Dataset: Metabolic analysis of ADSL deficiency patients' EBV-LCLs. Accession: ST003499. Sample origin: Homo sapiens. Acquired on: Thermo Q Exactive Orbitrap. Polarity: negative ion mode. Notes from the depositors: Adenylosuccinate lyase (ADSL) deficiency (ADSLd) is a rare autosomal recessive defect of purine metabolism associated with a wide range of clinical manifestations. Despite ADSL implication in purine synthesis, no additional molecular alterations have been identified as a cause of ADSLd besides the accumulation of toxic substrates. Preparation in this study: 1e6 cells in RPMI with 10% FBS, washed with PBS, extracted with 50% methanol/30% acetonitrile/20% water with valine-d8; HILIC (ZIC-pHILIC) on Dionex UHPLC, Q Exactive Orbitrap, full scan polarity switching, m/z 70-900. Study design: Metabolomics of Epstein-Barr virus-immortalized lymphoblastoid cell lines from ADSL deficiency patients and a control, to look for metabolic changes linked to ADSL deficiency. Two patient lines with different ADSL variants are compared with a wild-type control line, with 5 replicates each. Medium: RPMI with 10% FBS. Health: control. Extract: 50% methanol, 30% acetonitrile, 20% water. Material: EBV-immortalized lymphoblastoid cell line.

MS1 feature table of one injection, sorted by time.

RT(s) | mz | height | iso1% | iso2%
429 | 195.976 | 3.0e5 | - | -
429 | 140.976 | 2.5e5 | - | -
429 | 193.979 | 2.2e5 | - | -
429 | 87.973 | 1.8e5 | - | -
429 | 197.973 | 1.7e5 | - | -
429 | 301.983 | 1.2e5 | - | -
429 | 303.980 | 1.2e5 | - | -
429 | 250.977 | 1.0e5 | - | -
429 | 248.980 | 8.9e4 | - | -
429 | 356.983 | 8.1e4 | - | -
429 | 192.067 | 8.0e4 | - | -
429 | 123.949 | 7.3e4 | - | -
429 | 125.946 | 7.0e4 | - | -
430 | 162.839 | 2.8e5 | - | -
430 | 142.973 | 2.5e5 | - | -
430 | 196.065 | 2.3e5 | - | -
430 | 218.103 | 1.8e5 | - | -
430 | 146.867 | 1.7e5 | - | -
430 | 110.899 | 1.0e5 | - | -
430 | 125.001 | 6.7e4 | - | -
430 | 152.117 | 6.1e4 | - | -
431 | 102.020 | 2.0e5 | - | -
431 | 149.024 | 6.4e4 | - | -
433 | 197.093 | 8.8e5 | 11 | -
433 | 112.986 | 7.6e5 | - | -
433 | 145.051 | 2.3e5 | - | -
433 | 144.870 | 1.3e5 | - | -
433 | 108.902 | 1.3e5 | - | -
433 | 271.228 | 1.1e5 | - | -
433 | 269.213 | 8.7e4 | - | -
433 | 201.113 | 6.1e4 | - | -
433 | 160.061 | 6.1e4 | - | -
433 | 421.931 | 5.9e4 | - | -
434 | 198.023 | 1.7e5 | - | -
434 | 247.061 | 1.4e5 | - | -
434 | 187.098 | 1.4e5 | - | -
434 | 100.971 | 1.1e5 | - | -
435 | 117.019 | 7.7e5 | - | -
435 | 142.051 | 5.2e5 | - | -
435 | 132.946 | 2.3e5 | - | -
